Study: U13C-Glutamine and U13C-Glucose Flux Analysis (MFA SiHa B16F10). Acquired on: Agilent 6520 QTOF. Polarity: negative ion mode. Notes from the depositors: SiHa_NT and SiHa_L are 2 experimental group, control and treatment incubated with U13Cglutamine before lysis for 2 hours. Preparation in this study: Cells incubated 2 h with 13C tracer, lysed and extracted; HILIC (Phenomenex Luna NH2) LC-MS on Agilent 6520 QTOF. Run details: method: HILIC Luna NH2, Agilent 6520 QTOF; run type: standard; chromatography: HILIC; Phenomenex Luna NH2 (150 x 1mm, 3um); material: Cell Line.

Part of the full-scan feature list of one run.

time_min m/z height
16.78 522.960 9.8e2
16.78 93.038 9.7e2
16.80 492.961 1.4e3
16.80 304.172 1.2e3
16.81 492.957 2.0e3
16.83 208.073 2.1e3
16.83 211.079 1.7e3
16.83 274.888 1.7e3
16.83 314.862 1.2e3
16.83 202.057 9.4e2
16.83 623.372 9.3e2
16.85 425.941 1.3e3
16.85 259.926 9.3e2
16.86 309.858 1.7e3
16.86 422.953 1.2e3
16.86 449.290 1.0e3
16.88 388.834 2.1e3
16.88 387.835 1.8e3
16.88 389.835 1.5e3
16.88 386.834 1.5e3
16.88 306.858 1.4e3
16.88 424.032 1.4e3
16.88 412.827 1.3e3
16.88 418.913 1.1e3
16.88 190.057 1.0e3
16.88 430.940 1.0e3
16.88 390.965 1.0e3
16.88 476.841 9.4e2
16.88 353.146 9.4e2
16.90 361.193 1.9e3
16.90 426.941 1.6e3
16.90 277.124 1.5e3
16.90 384.837 1.5e3
16.90 425.947 1.3e3
16.90 405.161 1.1e3
16.90 427.944 9.9e2
16.91 475.306 2.0e3
16.91 356.884 1.4e3
16.91 260.920 9.9e2
16.91 477.293 9.7e2
16.93 248.976 2.3e3
16.93 459.309 1.1e3
16.93 217.104 1.1e3
16.95 398.868 1.5e3
16.95 353.878 1.1e3
16.95 257.932 9.8e2
16.96 434.958 1.0e3
16.98 414.878 2.0e3
16.98 358.962 1.6e3
16.98 224.865 9.9e2
16.98 432.846 9.3e2
17.00 370.973 1.7e3
17.00 98.956 1.1e3
17.00 367.976 1.0e3
17.00 218.863 9.3e2
17.01 164.899 2.3e3
17.01 375.818 1.8e3
17.01 355.964 1.7e3
17.01 372.840 1.5e3
17.01 216.865 1.4e3
17.01 450.795 1.1e3
17.01 300.840 1.1e3
17.01 473.859 1.0e3
17.01 440.785 9.9e2
17.03 354.958 2.2e3
17.03 376.817 2.0e3
17.03 219.865 1.6e3
17.03 458.800 1.5e3
17.03 377.194 1.4e3
17.03 453.796 1.4e3
17.03 272.888 1.2e3
17.03 209.072 1.0e3
17.03 369.978 9.9e2
17.03 435.787 9.6e2
17.05 222.864 2.1e3
17.05 265.007 2.0e3
17.05 288.920 1.9e3
17.05 352.955 1.6e3
17.05 434.966 9.7e2
17.05 235.183 9.6e2
17.06 193.057 2.2e3
17.06 456.813 2.1e3
17.06 350.956 2.0e3
17.06 377.819 1.5e3
17.06 436.784 1.2e3
17.06 452.796 1.1e3
17.06 372.968 1.1e3
17.06 494.908 1.0e3
17.06 340.987 9.7e2
17.08 454.794 2.0e3
17.08 395.871 2.0e3
17.08 220.863 1.8e3
17.08 372.820 1.7e3
17.08 380.818 1.3e3
17.08 374.822 1.1e3
17.10 455.799 1.4e3
17.10 401.085 1.3e3
17.10 438.784 1.3e3
17.10 368.982 1.1e3
17.10 498.750 9.5e2
17.11 158.896 2.2e3
17.11 450.803 1.2e3
17.11 255.238 1.1e3
17.11 587.311 1.1e3
17.11 364.972 9.5e2
17.15 461.291 1.8e3
17.15 235.116 1.1e3
17.18 601.326 1.3e3
17.18 418.247 1.2e3
17.18 448.265 1.2e3
17.20 364.892 1.4e3
17.20 363.206 1.1e3
17.20 157.127 1.1e3
17.20 420.235 1.0e3
17.21 193.059 2.3e3
17.21 412.831 1.9e3
17.21 304.171 1.1e3
17.23 519.334 1.3e3
17.25 573.295 1.7e3
17.25 196.909 1.6e3
17.25 983.002 1.3e3
17.25 433.282 1.2e3
17.25 643.366 9.9e2
17.26 177.040 2.2e3
17.28 559.281 1.9e3
17.28 607.383 1.6e3
17.28 545.263 9.5e2
17.30 447.276 1.7e3
17.30 449.286 1.5e3
17.30 477.286 1.2e3
17.30 533.816 9.7e2
17.30 306.151 9.7e2
17.31 256.965 1.2e3
17.31 277.126 1.1e3
17.33 270.944 1.5e3
17.33 418.252 1.4e3
17.35 476.296 1.1e3
17.35 406.247 9.9e2
17.38 291.104 1.6e3
17.40 289.058 1.6e3
17.40 463.276 1.5e3
17.40 489.295 1.4e3
17.40 503.221 1.3e3
17.40 283.268 1.0e3
17.41 476.845 1.9e3
17.41 210.935 1.5e3
17.41 473.850 1.4e3
17.41 448.269 1.3e3
17.41 413.827 9.9e2
17.41 417.266 9.7e2
17.41 446.267 9.3e2
17.45 477.294 1.0e3
17.46 345.018 1.5e3
17.46 291.037 1.4e3
17.46 440.880 1.2e3
17.46 202.058 9.9e2
17.48 361.191 1.7e3
17.48 247.050 1.2e3
17.51 209.071 1.3e3
17.53 330.909 1.8e3
17.53 390.870 1.4e3
17.53 558.066 1.2e3
17.55 288.916 1.8e3
17.55 233.050 1.8e3
17.55 459.309 1.2e3
17.56 252.928 2.3e3
17.56 210.938 1.3e3
17.56 353.139 1.1e3
17.56 155.064 9.9e2
17.58 340.984 1.6e3
17.58 449.288 1.4e3
17.58 415.880 1.1e3
17.58 477.284 1.1e3
17.60 447.273 1.5e3
17.61 159.897 1.2e3
17.61 476.304 1.1e3
17.63 350.867 1.5e3
17.63 489.295 1.2e3
17.63 518.852 1.2e3
17.63 273.017 1.1e3
17.63 348.920 1.0e3
17.63 369.006 9.5e2
17.65 270.946 1.8e3
17.65 273.887 1.5e3
17.66 116.933 2.2e3
17.66 273.014 1.2e3
17.66 192.914 1.1e3
17.68 356.996 1.7e3
17.68 422.018 1.6e3
17.68 116.962 1.6e3
17.68 354.859 1.4e3
17.68 288.911 1.0e3
17.70 458.834 1.1e3
17.71 459.309 1.3e3
17.71 408.886 1.3e3
17.71 157.125 1.2e3
17.71 291.104 1.1e3
17.71 390.964 1.1e3
17.73 784.151 1.8e3
17.73 437.974 1.5e3
17.73 350.862 1.5e3
17.73 422.023 1.4e3
17.73 229.016 1.3e3
17.73 390.867 1.3e3
17.73 418.244 1.0e3
17.75 673.959 1.1e3
17.75 416.876 1.0e3
17.75 1041.039 9.5e2
17.76 211.079 1.5e3
17.76 725.108 1.1e3
17.78 595.984 2.2e3
17.80 209.073 1.3e3
17.80 442.035 1.3e3
17.80 363.209 1.2e3
17.80 433.284 1.1e3
17.81 318.152 2.0e3
17.81 257.931 1.2e3
17.85 519.332 1.3e3
17.86 233.055 1.8e3
17.86 461.293 1.6e3
17.86 404.235 1.4e3
17.86 457.834 1.1e3
17.86 259.926 9.8e2
17.88 288.917 1.6e3
17.88 433.280 1.2e3
17.88 348.922 1.0e3
17.90 208.076 2.0e3
17.90 133.017 1.9e3
17.90 354.863 1.6e3
17.90 304.170 1.3e3
17.90 413.854 1.2e3
17.90 465.282 9.4e2
17.91 340.986 1.4e3
17.91 256.965 1.3e3
17.93 137.941 1.4e3
17.93 463.270 1.3e3
17.93 252.931 1.3e3
17.93 320.167 1.0e3
17.93 477.289 9.5e2
17.95 447.276 1.6e3
17.95 225.049 1.1e3
17.95 157.126 1.1e3
17.95 430.251 9.4e2
17.96 289.062 1.8e3
17.96 461.287 1.5e3
17.96 519.328 1.3e3
17.98 233.051 1.5e3
17.98 448.267 1.5e3
17.98 210.977 9.7e2
18.00 353.863 1.8e3
18.00 489.296 1.3e3
18.00 296.084 9.4e2
18.01 354.860 1.6e3
18.01 146.032 1.5e3
18.01 463.276 1.3e3
18.01 291.104 1.3e3
18.01 491.305 1.3e3
18.01 459.305 1.3e3
18.01 325.028 9.3e2
18.03 133.015 1.7e3
18.05 437.976 1.6e3
18.05 235.115 1.3e3
18.06 261.132 1.5e3
18.06 364.894 1.3e3
18.06 268.092 1.1e3
18.06 155.064 1.1e3
18.06 594.778 1.0e3
18.10 361.193 1.6e3
18.10 257.933 1.4e3
18.10 318.889 1.3e3
18.10 418.251 1.3e3
18.10 431.838 1.2e3
18.10 476.297 1.1e3
18.11 461.291 1.5e3
18.11 247.054 1.4e3
18.11 433.290 1.3e3
18.11 178.985 9.5e2
18.13 186.977 1.8e3
18.13 432.835 1.2e3
18.13 578.820 1.1e3
18.15 208.075 2.2e3
18.15 214.919 2.0e3
18.15 490.806 1.8e3
18.15 334.149 1.6e3
18.15 377.189 1.4e3
18.15 489.302 1.3e3
18.15 272.887 1.2e3
18.15 491.300 1.1e3
18.16 518.851 1.5e3
18.16 390.968 1.3e3
18.16 252.928 1.3e3
18.16 477.293 1.1e3
18.16 259.926 1.0e3
18.18 459.311 1.5e3
18.18 440.877 1.5e3
18.18 552.821 1.4e3
18.18 413.827 1.4e3
18.18 415.875 1.3e3
18.18 229.018 1.3e3
18.18 256.967 1.2e3
18.18 189.043 9.5e2
18.20 372.870 2.0e3
18.20 356.998 1.7e3
18.20 331.003 1.6e3
18.20 318.895 1.4e3
18.20 430.976 1.3e3
18.20 408.888 1.2e3
18.20 455.838 1.1e3
18.20 296.079 9.3e2
18.21 473.849 2.1e3
18.21 437.972 1.5e3
18.23 394.951 1.2e3
18.25 352.995 2.2e3
18.25 415.881 1.5e3
18.25 199.001 1.1e3
18.25 157.125 1.1e3
18.26 378.995 1.9e3
18.26 449.292 1.4e3
18.26 245.010 1.2e3
18.26 257.007 1.0e3
18.28 211.079 1.8e3
18.28 202.057 1.0e3
18.30 456.971 2.0e3
18.30 473.293 1.9e3
18.30 248.976 1.7e3
18.30 245.006 1.1e3
18.30 303.017 9.8e2
18.31 199.006 1.3e3
18.33 291.104 1.2e3
18.33 217.105 1.1e3
18.35 433.280 1.1e3
18.36 459.308 1.3e3
18.36 558.063 9.8e2
18.36 157.128 9.7e2
18.38 425.093 1.0e3
18.40 73.034 1.5e3
18.40 261.128 1.2e3
18.40 241.981 1.0e3
18.43 820.047 2.3e3
18.43 248.977 1.6e3
18.43 426.026 1.5e3
18.43 334.146 1.2e3
18.43 304.171 1.2e3
18.45 374.976 1.2e3
18.45 477.291 9.8e2
18.46 642.005 1.2e3
18.48 241.984 1.3e3
18.50 802.036 1.7e3
18.50 235.118 1.1e3
18.51 745.075 1.1e3
18.53 484.963 1.9e3
18.55 463.272 1.3e3
18.56 450.952 1.6e3
18.56 215.001 1.3e3
18.56 255.236 1.2e3
18.56 377.193 1.0e3
18.60 235.114 1.1e3
18.61 195.038 1.1e3
18.63 174.010 1.7e3
18.65 197.041 1.7e3
18.65 705.993 1.5e3
18.65 956.972 1.0e3
18.65 802.030 9.7e2
18.66 196.992 2.1e3
18.68 233.052 1.2e3
18.68 318.897 1.2e3
18.68 519.330 1.0e3
18.73 196.989 1.9e3
18.73 291.107 9.8e2
18.75 211.080 1.8e3
18.75 411.079 1.3e3
18.75 290.964 1.1e3
18.75 419.918 1.0e3
18.76 289.964 1.7e3
18.76 419.054 9.9e2
18.76 196.910 9.9e2
18.78 382.899 1.8e3
18.78 377.191 1.1e3
18.78 362.923 9.5e2
18.80 214.925 1.5e3
18.80 392.961 1.3e3
18.80 448.996 9.3e2
18.81 368.941 2.1e3
18.81 449.288 1.3e3
18.83 96.973 2.2e3
18.83 442.867 1.8e3
18.85 348.928 2.2e3
18.85 460.877 1.6e3
18.85 433.287 1.2e3
18.85 465.288 1.1e3
18.86 289.059 1.8e3
18.86 260.925 1.5e3
18.86 257.933 9.5e2
18.88 880.023 1.4e3
18.88 523.890 1.0e3
18.88 497.898 9.7e2
18.90 270.949 2.1e3
18.90 463.277 1.3e3
18.90 233.047 1.3e3
18.90 574.877 1.1e3
